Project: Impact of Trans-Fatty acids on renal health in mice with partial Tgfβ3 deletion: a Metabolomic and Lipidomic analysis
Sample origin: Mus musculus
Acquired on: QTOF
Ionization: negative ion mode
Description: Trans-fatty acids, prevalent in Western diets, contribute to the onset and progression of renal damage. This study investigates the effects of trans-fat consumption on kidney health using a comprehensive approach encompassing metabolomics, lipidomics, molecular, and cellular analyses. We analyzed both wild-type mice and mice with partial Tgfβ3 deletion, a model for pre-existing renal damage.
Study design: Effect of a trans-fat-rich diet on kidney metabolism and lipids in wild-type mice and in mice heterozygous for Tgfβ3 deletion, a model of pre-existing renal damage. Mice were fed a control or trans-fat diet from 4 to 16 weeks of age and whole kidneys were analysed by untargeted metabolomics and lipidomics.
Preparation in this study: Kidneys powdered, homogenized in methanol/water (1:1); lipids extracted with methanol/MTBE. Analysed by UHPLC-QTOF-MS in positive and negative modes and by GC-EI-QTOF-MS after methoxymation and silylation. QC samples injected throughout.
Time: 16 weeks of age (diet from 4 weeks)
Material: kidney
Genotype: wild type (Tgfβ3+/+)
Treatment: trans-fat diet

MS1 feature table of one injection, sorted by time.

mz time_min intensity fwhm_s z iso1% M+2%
104.929 9.27 9.5e2 40 - - -
225.917 9.29 1.5e3 223 - - -
971.992 9.30 2.1e3 5 2 87 -
818.068 9.30 1.3e3 43 1 67 -
799.140 9.30 1.0e3 23 - - -
829.097 9.32 1.5e3 24 - - -
239.905 9.37 1.6e3 115 - - -
930.940 9.39 4.1e3 196 - - -
995.939 9.39 2.6e3 118 1 23 -
218.869 9.39 1.8e3 20 - - -
226.967 9.39 1.6e3 67 - - -
209.928 9.39 1.2e3 68 - - -
120.938 9.39 1.0e3 53 - - -
473.285 9.40 3.3e3 17 - - -
611.320 9.40 3.2e3 12 1 40 -
235.926 9.40 3.0e3 317 - - -
156.996 9.40 2.9e3 14 - - -
338.875 9.40 2.7e3 20 1 20 -
307.856 9.40 2.4e3 476 - - -
94.918 9.40 1.6e3 18 - - -
602.446 9.40 1.2e3 9 - - -
487.280 9.40 1.1e3 11 - - -
631.255 9.40 9.4e2 17 - - -
460.213 9.40 9.2e2 18 - - -
915.600 9.40 9.1e2 37 - - -
552.268 9.42 4.2e3 13 1 37 -
135.902 9.42 3.7e3 23 - - -
529.238 9.42 3.0e3 10 - - -
528.239 9.42 3.0e3 11 - - -
132.959 9.42 2.9e3 26 - - -
564.251 9.42 2.8e3 13 - - -
136.910 9.42 2.8e3 43 - - -
562.297 9.42 2.3e3 14 1 40 -
530.240 9.42 2.2e3 10 - - -
105.014 9.42 2.2e3 25 - - -
597.304 9.42 2.0e3 9 1 41 -
525.239 9.42 1.9e3 10 1 46 91
128.878 9.42 1.8e3 418 - - -
635.411 9.42 1.8e3 13 1 45 -
563.333 9.42 1.7e3 12 - - -
221.025 9.42 1.6e3 23 - - -
381.233 9.42 1.4e3 10 - - -
507.343 9.42 1.2e3 9 - - -
92.902 9.42 1.2e3 12 - - -
95.953 9.42 1.1e3 18 - - -
131.951 9.42 1.1e3 46 - - -
144.959 9.42 1.1e3 64 - - -
57.951 9.42 1.1e3 60 - - -
616.981 9.42 9.9e2 27 - - -
114.949 9.42 9.7e2 253 - - -
750.484 9.42 9.4e2 6 - - -
352.856 9.44 4.0e3 15 1 16 -
92.921 9.44 3.8e3 36 - - -
304.914 9.44 3.4e3 362 - - -
353.201 9.44 3.4e3 16 - - -
88.970 9.44 3.3e3 19 - - -
126.881 9.44 2.9e3 418 - - -
204.981 9.44 2.7e3 15 - - -
861.672 9.44 2.6e3 10 1 66 24
160.990 9.44 2.6e3 24 - - -
249.978 9.44 2.4e3 29 - - -
90.998 9.44 2.4e3 17 - - -
397.227 9.44 2.2e3 12 - - -
916.621 9.44 2.2e3 13 1 63 30
320.887 9.44 2.0e3 414 - - -
896.568 9.44 1.7e3 11 1 59 93
126.936 9.44 1.5e3 15 - - -
137.899 9.44 1.4e3 16 - - -
262.859 9.44 1.4e3 36 - - -
441.253 9.44 1.1e3 14 - - -
585.321 9.44 1.1e3 9 - - -
86.954 9.44 9.6e2 23 - - -
542.239 9.44 9.6e2 16 - - -
118.941 9.44 9.6e2 61 - - -
130.888 9.44 9.4e2 20 - - -
114.989 9.45 3.1e3 229 - - -
792.493 9.45 2.8e3 11 1 49 24
486.278 9.45 2.8e3 11 - - -
117.000 9.45 2.3e3 27 - - -
90.905 9.45 2.2e3 20 - - -
426.968 9.45 2.0e3 20 - - -
906.595 9.45 2.0e3 14 1 71 59
159.982 9.45 1.6e3 59 - - -
173.871 9.45 1.6e3 46 - - -
122.931 9.45 1.5e3 16 - - -
176.951 9.45 1.4e3 21 - - -
138.907 9.45 1.1e3 15 - - -
310.178 9.45 1.1e3 20 - - -
974.931 9.45 1.1e3 90 - - -
326.905 9.45 1.0e3 66 - - -
294.182 9.45 1.0e3 70 - - -
258.916 9.45 9.5e2 65 - - -
58.959 9.47 2.9e3 61 - - -
242.943 9.47 2.7e3 123 - - -
604.461 9.47 2.0e3 9 1 29 -
554.223 9.47 1.6e3 17 - - -
950.946 9.47 1.2e3 118 - - -
393.172 9.47 1.2e3 44 - - -
356.830 9.47 9.2e2 12 - - -
554.264 9.49 1.8e3 13 1 46 -
61.989 9.49 1.2e3 34 - - -
565.255 9.49 1.0e3 13 - - -
629.259 9.49 9.3e2 20 - - -
297.901 9.49 9.1e2 62 - - -
560.215 9.50 3.6e3 16 1 32 -
180.900 9.50 1.8e3 470 - - -
310.931 9.50 1.4e3 286 - - -
128.933 9.50 1.4e3 15 - - -
341.109 9.50 1.0e3 21 - - -
129.880 9.50 9.9e2 428 - - -
420.843 9.52 1.8e3 56 - - -
150.962 9.54 1.3e3 24 - - -
546.189 9.55 2.2e3 23 1 40 104
931.945 9.55 1.0e3 56 - - -
474.287 9.55 1.0e3 19 - - -
1038.926 9.59 1.1e3 61 - - -
421.842 9.59 9.3e2 54 - - -
221.948 9.60 2.8e3 177 - - -
888.937 9.62 9.7e2 169 - - -
920.594 9.65 3.4e3 20 1 60 21
151.896 9.65 9.2e2 40 - - -
874.589 9.67 1.5e3 18 1 59 -
225.005 9.67 1.1e3 140 - - -
217.861 9.69 1.7e3 502 - - -
176.950 9.72 1.3e3 40 - - -
184.878 9.80 9.3e2 46 - - -
798.527 9.84 1.5e3 18 1 47 -
202.929 9.84 9.7e2 38 - - -
98.939 9.89 1.0e3 154 - - -
746.045 9.92 1.3e3 91 - - -
745.048 9.92 1.2e3 228 - - -
221.975 9.92 9.4e2 12 - - -
725.122 9.94 1.3e3 157 - - -
170.871 9.94 9.3e2 197 - - -
226.998 9.95 1.9e3 151 - - -
670.029 9.95 1.6e3 171 - - -
283.008 9.95 1.0e3 26 - - -
194.923 9.99 1.2e3 356 - - -
152.897 9.99 1.0e3 13 - - -
845.488 10.00 1.5e3 15 - - -
225.917 10.00 1.3e3 164 - - -
281.967 10.00 1.0e3 65 - - -
1066.652 10.02 1.3e3 20 1 60 -
193.030 10.04 1.0e3 150 - - -
459.004 10.05 3.1e3 226 - - -
844.485 10.05 2.8e3 17 - - -
403.049 10.05 1.2e3 101 - - -
726.117 10.07 9.4e2 159 - - -
577.085 10.09 1.4e3 77 - - -
549.338 10.15 3.4e3 11 1 36 -
558.232 10.15 2.7e3 15 1 42 68
568.262 10.15 2.5e3 14 1 38 44
957.512 10.15 1.6e3 16 1 81 38
894.577 10.15 9.6e2 23 - - -
235.943 10.19 4.0e3 730 - - -
972.587 10.19 2.4e3 15 1 62 22
858.594 10.19 2.0e3 13 1 53 -
744.048 10.20 1.8e3 222 - - -
255.943 10.25 9.8e2 32 - - -
369.012 10.25 9.5e2 174 - - -
119.946 10.25 9.3e2 17 - - -
561.338 10.27 1.2e3 11 - - -
129.936 10.27 1.1e3 41 - - -
570.239 10.29 1.1e3 11 - - -
580.262 10.30 1.1e3 10 - - -
1086.677 10.32 1.7e3 11 1 68 30
180.917 10.37 1.5e3 117 - - -
597.011 10.37 1.0e3 132 - - -
176.952 10.39 1.2e3 43 - - -
310.986 10.40 9.4e2 9 - - -
236.952 10.42 1.2e3 82 - - -
521.992 10.44 2.4e3 157 - - -
311.962 10.44 1.1e3 142 - - -
773.142 10.44 9.8e2 112 - - -
503.066 10.45 1.5e3 155 - - -
57.951 10.49 9.5e2 65 - - -
255.010 10.50 3.2e3 156 - - -
374.955 10.52 2.9e3 150 - - -
255.942 10.52 1.3e3 92 - - -
248.081 10.52 9.4e2 74 - - -
429.048 10.54 2.3e3 156 - - -
181.926 10.54 1.8e3 234 - - -
291.883 10.54 9.3e2 20 - - -
1038.656 10.55 2.1e3 14 1 60 -
282.011 10.55 1.5e3 153 - - -
433.967 10.57 9.7e2 223 - - -
352.859 10.60 2.3e3 115 - - -
1084.663 10.60 2.0e3 13 1 63 -
252.997 10.62 3.1e3 162 - - -
355.987 10.62 1.6e3 230 - - -
651.104 10.62 1.1e3 164 - - -
1271.748 10.64 1.9e3 13 1 68 30
430.047 10.64 9.6e2 123 - - -
330.031 10.65 1.2e3 93 - - -
383.353 10.65 9.5e2 36 - - -
1225.742 10.67 2.7e3 13 1 79 33
868.569 10.69 1.2e3 106 - - -
357.027 10.72 1.7e3 156 - - -
818.066 10.74 2.2e3 227 - - -
743.533 10.74 1.2e3 35 - - -
778.566 10.74 1.1e3 17 1 49 -
211.021 10.74 1.0e3 56 - - -
732.562 10.75 1.0e3 13 1 59 -
166.866 10.82 1.4e3 144 - - -
1036.994 10.82 9.2e2 272 - - -
720.537 10.84 3.6e3 24 1 28 -
236.954 10.84 1.1e3 10 - - -
330.953 10.85 2.0e3 152 - - -
990.597 10.85 1.8e3 14 1 64 34
221.970 10.85 1.1e3 14 - - -
787.520 10.87 1.0e3 27 - - -
742.547 10.89 3.4e3 15 1 61 -
799.140 10.89 1.7e3 163 - - -
798.528 10.89 1.5e3 28 1 52 -
180.987 10.90 3.8e3 172 - - -
788.525 10.90 1.2e3 36 - - -
1151.705 10.92 1.4e3 13 1 59 -
363.928 10.92 1.1e3 151 - - -
801.135 10.97 1.1e3 214 - - -
821.064 10.97 1.1e3 220 - - -
283.008 10.97 1.0e3 121 - - -
256.935 11.00 1.6e3 107 - - -
820.064 11.02 1.9e3 165 - - -
254.937 11.05 3.9e3 158 - - -
451.969 11.05 9.8e2 99 - - -
378.919 11.07 1.2e3 228 - - -
263.868 11.07 9.1e2 24 - - -
1022.662 11.10 3.2e3 12 1 64 24
800.136 11.10 1.4e3 194 - - -
819.067 11.12 1.6e3 161 - - -
356.030 11.14 2.8e3 153 - - -
1136.655 11.14 1.5e3 13 - - -
198.892 11.19 9.4e2 136 - - -
762.570 11.24 9.4e2 10 1 63 -
940.566 11.25 1.2e3 13 1 53 -
877.432 11.27 1.1e3 14 1 83 -
296.992 11.27 9.9e2 100 - - -
846.500 11.29 4.1e3 15 1 51 24
176.950 11.29 1.1e3 34 - - -
201.895 11.29 9.6e2 26 - - -
735.521 11.30 1.5e3 23 - - -
914.481 11.30 9.7e2 18 - - -
892.481 11.30 9.1e2 46 - - -
797.517 11.34 1.7e3 26 - - -
876.499 11.34 1.6e3 33 1 50 -
292.982 11.34 9.6e2 4 - - -
890.472 11.35 2.6e3 29 1 83 -
168.989 11.35 1.0e3 51 - - -
860.610 11.37 2.8e3 18 1 66 -
881.523 11.37 2.7e3 39 - - -
959.527 11.37 2.4e3 13 1 68 -
1042.591 11.37 1.1e3 13 1 73 -
401.975 11.37 1.0e3 131 - - -
974.602 11.39 4.0e3 13 1 57 19
841.502 11.39 3.6e3 28 1 59 22
913.462 11.39 9.6e2 27 - - -
896.589 11.40 1.2e3 10 - - -
748.559 11.42 2.8e3 31 1 22 -
882.527 11.42 1.5e3 34 - - -
875.508 11.42 1.3e3 36 - - -
949.510 11.42 1.2e3 26 1 58 -
805.492 11.44 1.1e3 35 - - -
221.975 11.44 1.1e3 30 - - -
943.495 11.44 9.7e2 29 - - -
142.897 11.44 9.1e2 238 - - -
958.460 11.45 9.8e2 35 - - -
760.558 11.49 3.6e3 10 1 37 -
118.941 11.50 1.0e3 19 - - -
385.981 11.52 3.9e3 241 - - -
714.552 11.52 1.7e3 13 1 58 -
236.951 11.52 1.4e3 139 - - -
554.479 11.57 2.6e3 14 1 44 -
394.891 11.57 1.1e3 213 - - -
402.976 11.60 1.0e3 157 - - -
878.087 11.62 1.3e3 100 - - -
292.985 11.62 9.4e2 10 - - -
187.941 11.64 9.5e2 87 - - -
221.974 11.67 9.5e2 8 - - -
765.575 11.69 2.9e3 26 1 44 -
735.551 11.69 1.9e3 27 - - -
244.973 11.70 1.0e3 46 - - -
801.537 11.72 1.6e3 24 1 50 -
150.963 11.72 9.7e2 37 - - -
763.560 11.80 4.2e3 22 1 44 -
879.501 11.80 2.3e3 17 1 45 -
413.003 11.80 1.4e3 236 - - -
160.842 11.80 1.1e3 55 - - -
534.020 11.82 1.6e3 228 - - -
255.941 11.82 1.2e3 10 - - -
184.950 11.82 9.4e2 6 - - -
176.952 11.84 1.1e3 47 - - -
381.987 11.85 2.2e3 236 - - -
256.935 11.85 1.4e3 47 - - -
256.953 11.85 1.0e3 10 - - -
122.931 11.87 9.5e2 98 - - -
129.867 11.87 9.5e2 158 - - -
188.947 11.87 9.4e2 24 - - -
248.962 11.89 1.9e3 235 - - -
831.506 11.89 1.8e3 65 - - -
430.006 11.89 1.5e3 162 - - -
598.008 11.89 1.3e3 152 - - -
370.003 11.92 2.3e3 236 - - -
376.950 11.92 1.4e3 153 - - -
97.932 11.92 9.8e2 81 - - -
672.027 11.94 1.2e3 159 1 53 -
211.917 11.94 9.3e2 24 - - -
237.020 11.95 9.9e2 153 - - -
976.014 11.95 9.1e2 14 2 113 -
625.108 11.95 9.1e2 151 - - -
855.502 11.97 3.5e3 21 1 56 20
718.476 11.97 1.0e3 21 - - -
329.959 11.99 1.4e3 61 - - -
804.530 11.99 1.3e3 29 - - -
127.870 12.00 4.2e3 168 - - -
293.987 12.00 2.2e3 231 - - -
162.839 12.00 1.1e3 39 - - -
281.968 12.00 9.9e2 57 - - -
339.988 12.02 2.2e3 239 - - -
448.976 12.02 1.6e3 131 - - -
444.021 12.02 1.1e3 216 - - -
172.991 12.02 9.1e2 57 - - -
102.934 12.04 2.1e3 356 - - -
243.890 12.04 1.3e3 118 - - -
746.045 12.04 1.3e3 47 - - -
174.878 12.04 9.1e2 53 - - -
717.471 12.05 1.6e3 31 - - -
764.559 12.05 1.1e3 16 - - -
449.971 12.07 1.9e3 154 - - -
745.501 12.07 1.6e3 11 - - -
299.936 12.09 3.5e3 159 - - -
265.972 12.09 2.1e3 245 - - -
671.030 12.09 1.0e3 160 - - -
596.011 12.10 1.9e3 161 - - -
180.917 12.10 1.2e3 31 - - -
465.921 12.10 9.9e2 154 - - -
447.975 12.12 3.7e3 157 - - -
748.513 12.12 1.9e3 38 - - -
698.557 12.12 1.8e3 13 1 55 -
812.549 12.12 1.4e3 13 - - -
151.893 12.12 9.2e2 7 - - -
295.992 12.14 1.8e3 239 - - -
255.944 12.14 1.1e3 34 - - -
340.985 12.15 1.3e3 231 - - -
823.532 12.15 1.1e3 20 - - -
256.953 12.15 1.1e3 52 - - -
316.948 12.15 1.0e3 134 - - -
846.529 12.17 1.1e3 32 - - -
747.046 12.17 9.3e2 26 - - -
650.458 12.19 1.2e3 19 - - -
909.578 12.19 1.2e3 11 - - -
669.383 12.20 4.2e3 18 1 48 50
597.485 12.20 3.2e3 14 1 38 -
570.466 12.20 2.5e3 17 1 54 46
659.353 12.20 1.2e3 11 - - -
158.893 12.20 1.0e3 323 - - -
534.489 12.22 3.7e3 15 1 56 -
301.932 12.22 1.5e3 151 - - -
681.418 12.22 1.2e3 21 - - -
880.084 12.22 9.8e2 148 - - -
694.475 12.22 9.2e2 11 - - -
221.974 12.24 1.1e3 22 - - -
368.005 12.24 1.1e3 31 - - -
798.529 12.25 2.9e3 23 - - -
523.989 12.25 1.3e3 153 - - -
104.929 12.25 1.1e3 58 - - -
693.471 12.27 2.2e3 21 - - -
522.993 12.27 1.2e3 53 - - -
784.493 12.27 1.0e3 33 - - -
771.565 12.29 2.7e3 18 1 48 -
759.565 12.29 1.4e3 9 1 49 -
796.524 12.29 9.8e2 23 - - -
842.514 12.29 9.7e2 5 - - -
686.476 12.29 9.1e2 30 - - -
129.936 12.32 9.3e2 28 - - -
682.057 12.34 1.6e3 141 1 41 -
888.122 12.34 1.6e3 105 - - -
659.513 12.34 1.1e3 14 - - -
386.983 12.34 1.0e3 166 - - -
662.432 12.35 1.9e3 21 1 43 -
862.546 12.37 1.5e3 25 - - -
745.499 12.37 1.1e3 49 - - -
207.976 12.37 9.4e2 36 - - -
847.490 12.39 2.7e3 24 - - -
805.526 12.39 1.5e3 21 - - -
873.513 12.39 9.2e2 14 - - -
951.526 12.40 4.2e3 35 - - -
764.554 12.40 3.3e3 25 - - -
680.058 12.40 3.1e3 245 - - -
739.536 12.40 2.9e3 28 - - -
830.094 12.40 2.7e3 189 1 60 -
648.481 12.40 2.1e3 17 1 50 -
219.968 12.40 1.8e3 167 - - -
806.531 12.40 1.4e3 28 - - -
108.989 12.40 1.3e3 41 - - -
935.501 12.40 9.6e2 35 - - -
1009.423 12.40 9.6e2 29 1 70 -
978.460 12.40 9.4e2 32 1 70 -
915.475 12.42 3.6e3 29 1 53 20
946.506 12.42 2.6e3 32 1 53 -
914.470 12.42 2.5e3 28 - - -
